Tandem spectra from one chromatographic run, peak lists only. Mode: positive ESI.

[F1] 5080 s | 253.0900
strong (>30%): 210.9617 235.1400
medium (5-30%): 168.9278 179.1040 192.9971 195.0387 207.1443 217.0828
weak (<5%): 177.1132 210.1431

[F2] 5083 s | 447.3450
strong (>30%): 141.0722 289.0761 307.1921
medium (5-30%): 85.1037 99.0973
weak (<5%): 148.9368

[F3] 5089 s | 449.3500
strong (>30%): 449.3548
medium (5-30%): 95.0854 97.1002 109.1008 123.1160 149.0226 150.0262 361.3029 431.3150 431.4347

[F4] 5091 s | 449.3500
strong (>30%): 141.0253 142.0894 290.1580 291.1224 309.2541 431.3612
medium (5-30%): 289.1776 308.1929 389.2977 432.4389

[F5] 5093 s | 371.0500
strong (>30%): 259.1446 329.0326 355.0637
medium (5-30%): 128.9938 147.0636 195.0101 241.1024 268.2919 311.0938 353.2378

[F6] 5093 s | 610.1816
strong (>30%): 355.0682
medium (5-30%): 149.0442 221.0832 239.0938 281.0498 283.2620 285.0083 299.0603 400.9827 415.0348

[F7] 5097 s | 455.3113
strong (>30%): 455.3102
medium (5-30%): 267.1419 315.2588 325.2587 329.2188 367.2292 381.2472 395.3409 437.2786 438.3756

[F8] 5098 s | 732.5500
strong (>30%): 183.9700
medium (5-30%): 672.5222 714.6985 715.5464
weak (<5%): 496.5235 591.5757 632.5924 674.7775 713.6835

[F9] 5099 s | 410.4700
strong (>30%): 216.9498 350.2923 392.3010 393.3275
medium (5-30%): 222.0695 351.2082 352.2393 353.2635 364.4054 369.0726

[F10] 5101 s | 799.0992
strong (>30%): 739.6879 740.6886 780.7659 781.7129
medium (5-30%): 184.0620 657.7322 737.8500 755.5963 763.4158 782.6306

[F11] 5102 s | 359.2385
strong (>30%): 299.0058 341.2761 342.2664
medium (5-30%): 197.0920 211.1305 271.1000 285.1146 314.2331 323.3890 331.3032

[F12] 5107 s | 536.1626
strong (>30%): 149.0441 281.0498 299.0603 415.0347
medium (5-30%): 167.0545 221.0832 223.0621 344.9746 359.0269 476.8690

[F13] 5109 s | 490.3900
strong (>30%): 391.2883 445.3863 472.4536 473.4214
medium (5-30%): 402.2038 430.4266 432.3168 433.3119 450.1116 455.2126

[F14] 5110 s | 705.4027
strong (>30%): 184.0724 259.0638
medium (5-30%): 123.0407 181.0816 185.0745 255.1203 453.2165 469.3269 579.3647
weak (<5%): 463.2987

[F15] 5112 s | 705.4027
strong (>30%): 258.9952 469.3840
medium (5-30%): 184.0252 579.4721 645.6513 687.4728
weak (<5%): 311.2332 573.4917 617.5843 688.5726

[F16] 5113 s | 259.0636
strong (>30%): 156.9320 216.9899 241.2057 242.2107
medium (5-30%): 149.1264 175.1736 199.1435 201.1859 213.2451 215.1518

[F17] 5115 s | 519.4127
strong (>30%): 501.4422
medium (5-30%): 255.1043 313.2857 403.3580 445.3343 459.3064 461.3391 474.4008 500.4517 502.3720

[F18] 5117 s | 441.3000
strong (>30%): 269.1075 283.1668 311.1815 381.2748 423.3965 424.4132
medium (5-30%): 309.1379 367.2046 383.2887 405.3674

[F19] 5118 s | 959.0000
strong (>30%): 898.9668 899.8457 901.0162 940.8987 941.7556
medium (5-30%): 754.7076 769.7534 771.8397 784.8860 884.7900

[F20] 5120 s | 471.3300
strong (>30%): 270.2247 271.2040 341.1540 383.2976 397.2795 411.1976 413.2173 453.3416 454.3747
medium (5-30%): 339.0854

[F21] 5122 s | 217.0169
strong (>30%): 155.0808 157.0615 157.9480 173.1236 175.8980 199.1377
medium (5-30%): 95.0277 133.1495 161.1430 175.1230

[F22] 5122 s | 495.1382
strong (>30%): 259.0638
medium (5-30%): 383.1389 439.2014
weak (<5%): 217.0169 327.0764

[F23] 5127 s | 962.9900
strong (>30%): 311.3224 904.9514 927.0747 927.9918 944.8900 945.9362
medium (5-30%): 670.9889 874.9601 902.9900 903.7766

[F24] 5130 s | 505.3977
strong (>30%): 445.3924 447.3228 487.5109
medium (5-30%): 417.3601 431.3523 459.5435 460.4541 486.6640 488.3634 497.4301

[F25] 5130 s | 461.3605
strong (>30%): 149.0226
medium (5-30%): 100.1123 255.1192 269.1336 329.1555 387.1689 461.3556
weak (<5%): 109.1023 167.0334 243.7637

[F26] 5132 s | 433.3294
strong (>30%): 98.9838 149.0225
medium (5-30%): 208.9520 210.9491
weak (<5%): 212.9462 238.9993

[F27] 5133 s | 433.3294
strong (>30%): 127.0305 141.0447 275.0822 289.1037 320.8874 322.9053
medium (5-30%): 85.1096 148.9751 293.0976 307.1432

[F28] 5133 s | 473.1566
strong (>30%): 116.9676 195.0350
medium (5-30%): 103.0750 123.0415 209.0785 237.0821 267.1206 296.9409 361.1552 417.2178

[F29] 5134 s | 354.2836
strong (>30%): 103.0791 175.0499
medium (5-30%): 337.2211

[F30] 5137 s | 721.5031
strong (>30%): 184.0723
medium (5-30%): 185.0761
weak (<5%): 100.1120 113.8608 181.0834 400.8642 450.2209 468.4587 669.1842 680.9780

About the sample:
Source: Mus musculus
Instrument: LTQ Orbitrap Velos
Material: lung
Time: 4 days
Method: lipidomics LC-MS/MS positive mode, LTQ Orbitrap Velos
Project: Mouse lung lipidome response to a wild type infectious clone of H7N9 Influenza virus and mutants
